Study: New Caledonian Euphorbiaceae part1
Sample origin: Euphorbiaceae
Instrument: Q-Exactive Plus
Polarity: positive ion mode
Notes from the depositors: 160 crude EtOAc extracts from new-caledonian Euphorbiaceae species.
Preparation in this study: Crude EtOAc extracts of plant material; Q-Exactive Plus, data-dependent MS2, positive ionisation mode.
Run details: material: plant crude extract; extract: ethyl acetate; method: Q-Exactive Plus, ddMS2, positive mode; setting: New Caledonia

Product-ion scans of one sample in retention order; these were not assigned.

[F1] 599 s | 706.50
```
495.2660 [999]
439.2032 [489]
496.2685 [121]
383.1404 [118]
551.3276 [91]
57.0706 [73]
440.2055 [59]
81.0704 [44]
```

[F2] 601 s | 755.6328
```
755.6301 [999]
95.0857 [116]
81.0702 [109]
93.0703 [107]
107.0861 [81]
193.1192 [76]
74.0968 [73]
109.1016 [73]
165.0903 [70]
576.0032 [65]
133.1015 [65]
433.4337 [63]
274.1711 [62]
83.0862 [58]
123.1161 [57]
544.3948 [56]
60.0918 [54]
53.8970 [48]
```

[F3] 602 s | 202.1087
```
161.0822 [999]
120.0558 [148]
202.1089 [111]
93.0451 [57]
79.0296 [53]
179.0927 [53]
121.0635 [37]
134.0713 [35]
162.0880 [35]
145.1016 [33]
159.1166 [30]
68.0502 [27]
95.0606 [26]
119.0608 [25]
```

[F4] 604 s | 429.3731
```
165.0908 [999]
57.0705 [141]
205.1220 [135]
164.0830 [123]
177.0908 [120]
163.1115 [118]
71.0860 [110]
191.1063 [109]
149.0960 [93]
166.0939 [74]
85.1015 [60]
69.0704 [50]
81.0703 [50]
95.0858 [44]
109.1014 [39]
175.1115 [37]
219.1378 [37]
83.0858 [26]
```

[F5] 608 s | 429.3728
```
165.0908 [999]
57.0705 [167]
163.1115 [149]
71.0861 [145]
205.1220 [136]
191.1064 [136]
177.0909 [112]
164.0830 [95]
149.0959 [89]
85.1015 [76]
81.0702 [61]
166.0943 [58]
95.0858 [57]
175.1121 [56]
69.0704 [45]
109.1013 [42]
219.1379 [41]
187.1113 [35]
```

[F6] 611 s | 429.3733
```
165.0909 [999]
163.1116 [164]
57.0706 [162]
71.0861 [144]
205.1223 [131]
191.1065 [122]
177.0910 [118]
149.0959 [96]
164.0832 [81]
85.1016 [76]
95.0859 [75]
81.0703 [57]
166.0939 [51]
175.1115 [51]
109.1015 [47]
219.1378 [44]
69.0704 [40]
83.0861 [31]
```

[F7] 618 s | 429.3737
```
165.0909 [999]
57.0706 [183]
163.1116 [151]
71.0861 [151]
205.1223 [148]
191.1066 [130]
177.0909 [128]
149.0960 [105]
85.1016 [77]
164.0831 [75]
95.0858 [74]
81.0703 [68]
175.1117 [63]
166.0943 [55]
219.1379 [53]
69.0705 [52]
109.1015 [43]
83.0860 [33]
```

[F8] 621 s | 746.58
```
685.5532 [999]
686.5566 [801]
192.1122 [138]
687.5588 [90]
81.0705 [66]
149.0938 [60]
175.1091 [51]
95.0858 [51]
110.0341 [45]
344.2307 [41]
164.0808 [41]
107.0857 [33]
121.1014 [33]
93.0702 [32]
746.5722 [31]
151.0734 [30]
147.1170 [27]
233.1147 [26]
```

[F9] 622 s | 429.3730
```
165.0910 [999]
57.0706 [171]
163.1116 [161]
205.1221 [150]
177.0911 [135]
71.0861 [135]
191.1064 [121]
149.0960 [99]
164.0833 [75]
95.0859 [74]
85.1017 [65]
81.0705 [63]
219.1373 [53]
166.0945 [53]
175.1121 [51]
109.1015 [40]
201.1271 [37]
69.0706 [35]
```

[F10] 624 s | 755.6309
```
755.6310 [999]
81.0703 [124]
95.0858 [96]
107.0858 [80]
109.1013 [77]
229.9091 [67]
302.8200 [66]
193.1203 [62]
93.0700 [55]
135.1164 [55]
623.5145 [55]
119.0857 [55]
53.9831 [53]
70.9280 [51]
```

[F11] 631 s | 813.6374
```
753.6154 [999]
754.6204 [312]
81.0705 [100]
813.6292 [89]
346.2489 [74]
95.0861 [38]
69.0705 [33]
93.0701 [33]
107.0858 [26]
278.1837 [26]
277.1779 [25]
121.1012 [25]
83.0606 [22]
598.4245 [21]
151.0734 [21]
188.9972 [20]
109.1009 [20]
```

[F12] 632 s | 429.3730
```
165.0910 [999]
163.1116 [148]
57.0706 [146]
71.0861 [145]
205.1221 [130]
191.1066 [128]
177.0909 [124]
149.0960 [104]
164.0831 [74]
85.1017 [74]
95.0859 [65]
81.0704 [50]
175.1118 [49]
69.0705 [45]
219.1380 [43]
166.0936 [40]
109.1013 [37]
201.1271 [35]
```

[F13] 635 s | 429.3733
```
165.0908 [999]
57.0705 [177]
163.1114 [141]
205.1221 [140]
191.1063 [123]
71.0860 [117]
177.0910 [113]
149.0958 [104]
164.0833 [77]
85.1015 [76]
95.0859 [68]
166.0937 [59]
219.1375 [57]
81.0702 [52]
175.1117 [52]
69.0704 [44]
311.2941 [43]
83.0860 [41]
```

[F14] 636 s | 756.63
```
756.6326 [999]
109.1016 [102]
81.0704 [92]
261.1839 [74]
95.0860 [59]
107.0856 [58]
193.1183 [57]
121.1015 [55]
303.7544 [53]
407.2137 [52]
488.4513 [52]
639.1025 [50]
597.5065 [47]
178.1976 [45]
69.0704 [45]
126.8905 [44]
615.6893 [44]
648.9500 [41]
```

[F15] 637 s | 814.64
```
754.6194 [999]
753.6160 [897]
755.6232 [149]
278.1851 [149]
209.1142 [55]
81.0704 [45]
346.2456 [45]
166.0960 [42]
233.1510 [36]
277.1765 [34]
413.3037 [21]
279.1887 [20]
151.0734 [20]
```

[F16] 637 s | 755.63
```
755.6307 [999]
95.0860 [69]
81.0703 [69]
121.1013 [54]
107.0855 [50]
261.1814 [48]
751.0999 [36]
176.1173 [33]
409.4441 [31]
500.3512 [30]
132.8983 [27]
```

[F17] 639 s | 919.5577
```
531.2388 [999]
559.2333 [536]
591.2599 [424]
503.2437 [309]
515.2437 [285]
485.2329 [223]
532.2427 [188]
513.2271 [155]
476.2595 [152]
504.2499 [141]
659.2862 [107]
599.2645 [90]
560.2357 [89]
541.2216 [82]
477.2683 [80]
592.2623 [79]
627.2629 [66]
516.2479 [62]
```

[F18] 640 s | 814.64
```
754.6178 [999]
753.6152 [822]
755.6177 [143]
81.0703 [118]
278.1852 [100]
109.1013 [40]
93.0702 [40]
121.1014 [39]
107.0857 [35]
83.0105 [35]
346.2451 [35]
69.0706 [33]
218.0011 [30]
95.0856 [30]
147.1160 [30]
233.1515 [28]
498.3910 [26]
214.0545 [24]
```

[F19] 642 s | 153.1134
```
153.1131 [999]
112.0873 [881]
136.0868 [595]
95.0607 [333]
111.0918 [325]
110.0715 [159]
111.0802 [131]
70.0657 [129]
59.0610 [121]
109.0763 [119]
85.0763 [117]
68.0499 [111]
71.0607 [109]
135.0916 [94]
97.0762 [73]
83.0607 [66]
58.0656 [41]
69.0451 [38]
```

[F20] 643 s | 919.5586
```
531.2396 [999]
591.2609 [483]
559.2344 [459]
503.2442 [395]
515.2441 [300]
485.2344 [225]
504.2500 [220]
476.2608 [217]
513.2298 [176]
532.2428 [152]
560.2335 [93]
592.2644 [90]
541.2218 [81]
659.2852 [80]
477.2693 [73]
627.2574 [72]
599.2659 [63]
518.2301 [53]
```

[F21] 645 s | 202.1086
```
161.0821 [999]
120.0557 [162]
202.1089 [120]
179.0925 [53]
79.0295 [52]
93.0450 [49]
162.0881 [45]
134.0714 [34]
121.0634 [34]
119.0604 [25]
175.0977 [25]
145.1010 [23]
159.1170 [22]
```

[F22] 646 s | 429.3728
```
165.0909 [999]
57.0706 [156]
164.0830 [137]
205.1222 [132]
163.1116 [119]
191.1063 [116]
71.0861 [115]
177.0907 [109]
149.0958 [94]
85.1016 [67]
95.0858 [60]
81.0703 [56]
166.0939 [45]
219.1378 [43]
175.1119 [43]
311.2933 [38]
83.0861 [35]
109.1012 [34]
```

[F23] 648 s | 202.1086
```
161.0820 [999]
120.0557 [158]
202.1089 [112]
93.0450 [66]
179.0928 [62]
79.0295 [47]
162.0876 [43]
134.0709 [38]
121.0640 [38]
119.0606 [33]
95.0605 [31]
68.0499 [30]
145.1010 [28]
159.1164 [27]
114.9563 [21]
```

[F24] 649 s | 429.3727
```
165.0909 [999]
57.0706 [149]
205.1220 [134]
71.0860 [129]
164.0831 [127]
163.1115 [126]
177.0908 [108]
191.1065 [101]
149.0960 [89]
85.1016 [82]
175.1117 [64]
95.0858 [56]
166.0940 [50]
219.1381 [45]
81.0702 [39]
311.2939 [37]
109.1013 [32]
69.0704 [31]
```

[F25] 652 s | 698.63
```
81.0703 [999]
95.0859 [974]
109.1013 [818]
107.0857 [669]
121.1012 [562]
149.1324 [476]
135.1167 [450]
123.1168 [426]
69.0704 [335]
119.0856 [317]
93.0701 [317]
147.1169 [311]
133.1014 [254]
161.1324 [254]
105.0701 [223]
83.0860 [200]
159.1163 [189]
175.1479 [188]
```

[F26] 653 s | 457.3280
```
457.3290 [999]
93.0702 [25]
371.4331 [20]
93.9892 [19]
```

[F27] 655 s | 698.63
```
95.0858 [999]
81.0703 [987]
109.1013 [856]
121.1012 [659]
135.1167 [619]
107.0857 [617]
123.1168 [538]
149.1324 [534]
119.0856 [494]
93.0703 [399]
147.1165 [336]
133.1012 [324]
105.0699 [309]
69.0704 [295]
159.1172 [278]
161.1327 [263]
163.1479 [262]
67.0548 [257]
```

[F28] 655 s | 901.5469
```
545.2181 [999]
573.2123 [301]
517.2235 [258]
529.2235 [246]
499.2121 [238]
546.2210 [208]
605.2407 [113]
555.2012 [86]
527.2068 [64]
574.2167 [56]
518.2280 [52]
563.2274 [52]
535.2341 [51]
473.1931 [49]
69.0704 [42]
530.2289 [42]
500.2246 [40]
501.2331 [38]
```

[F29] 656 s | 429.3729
```
165.0908 [999]
57.0706 [160]
163.1115 [154]
71.0861 [149]
205.1220 [136]
177.0908 [122]
191.1061 [110]
149.0959 [105]
164.0831 [98]
85.1016 [65]
175.1118 [62]
219.1376 [62]
311.2943 [56]
95.0859 [54]
109.1015 [52]
166.0939 [51]
81.0702 [49]
69.0703 [40]
```

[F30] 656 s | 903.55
```
546.2213 [999]
545.2181 [531]
547.2242 [280]
574.2159 [276]
500.2173 [232]
530.2259 [223]
518.2272 [214]
499.2121 [179]
529.2222 [171]
517.2236 [152]
573.2123 [137]
606.2424 [120]
501.2271 [94]
575.2173 [89]
556.2067 [88]
519.2322 [80]
531.2313 [74]
69.0704 [62]
```

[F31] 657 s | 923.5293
```
551.2051 [999]
595.1945 [201]
552.2082 [189]
645.2294 [65]
585.2115 [57]
569.2152 [54]
601.2401 [47]
627.2193 [43]
523.2112 [40]
596.1965 [37]
586.2166 [35]
547.2355 [24]
525.2258 [23]
646.2353 [21]
554.1912 [20]
```

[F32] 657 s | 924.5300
```
551.2053 [999]
552.2083 [551]
595.1946 [188]
596.1972 [123]
645.2312 [70]
569.2159 [61]
586.2170 [59]
585.2076 [56]
646.2353 [52]
601.2415 [48]
553.2121 [46]
627.2197 [40]
523.2123 [39]
570.2160 [34]
602.2427 [33]
628.2224 [32]
525.2218 [27]
572.1989 [20]
```

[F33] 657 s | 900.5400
```
545.2186 [999]
517.2237 [295]
573.2131 [279]
529.2237 [237]
499.2129 [237]
605.2394 [126]
561.2130 [82]
555.2029 [81]
535.2355 [60]
527.2085 [51]
563.2289 [49]
501.2348 [44]
473.1934 [42]
562.2186 [38]
69.0705 [37]
516.2155 [32]
593.2394 [31]
471.2176 [29]
```

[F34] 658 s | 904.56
```
546.2219 [999]
547.2247 [972]
545.2186 [350]
575.2196 [285]
500.2166 [272]
574.2170 [266]
531.2316 [263]
518.2264 [262]
530.2264 [248]
501.2222 [242]
548.2278 [228]
519.2310 [216]
529.2207 [137]
607.2455 [124]
517.2227 [112]
606.2424 [108]
499.2138 [107]
502.2261 [94]
```

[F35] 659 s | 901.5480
```
545.2188 [999]
573.2134 [297]
499.2129 [266]
517.2236 [264]
529.2241 [252]
546.2218 [211]
605.2401 [141]
555.2033 [77]
518.2274 [72]
527.2068 [65]
535.2359 [56]
574.2165 [54]
530.2274 [49]
69.0705 [45]
501.2360 [44]
563.2288 [43]
473.1920 [40]
562.2189 [40]
```

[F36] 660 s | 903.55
```
546.2216 [999]
545.2183 [567]
547.2246 [290]
500.2171 [280]
574.2164 [267]
518.2264 [231]
530.2263 [226]
517.2227 [165]
529.2226 [158]
499.2131 [157]
573.2130 [134]
606.2424 [118]
531.2332 [90]
575.2183 [90]
501.2304 [78]
519.2308 [71]
69.0705 [69]
556.2061 [67]
```

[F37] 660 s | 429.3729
```
165.0909 [999]
57.0706 [157]
163.1116 [152]
71.0861 [140]
205.1222 [130]
177.0911 [119]
191.1067 [118]
149.0959 [97]
164.0829 [82]
85.1015 [69]
95.0858 [64]
81.0702 [57]
219.1385 [51]
166.0942 [49]
69.0706 [44]
311.2948 [40]
83.0860 [39]
175.1120 [38]
```

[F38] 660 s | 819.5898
```
655.5422 [999]
187.0363 [694]
63.9948 [297]
656.5458 [238]
419.3277 [96]
487.3906 [83]
819.5883 [37]
85.0767 [37]
81.0704 [33]
188.0437 [31]
93.0702 [31]
310.1549 [26]
95.0863 [24]
389.2288 [24]
121.1009 [22]
105.0698 [21]
720.6996 [21]
159.1159 [20]
```
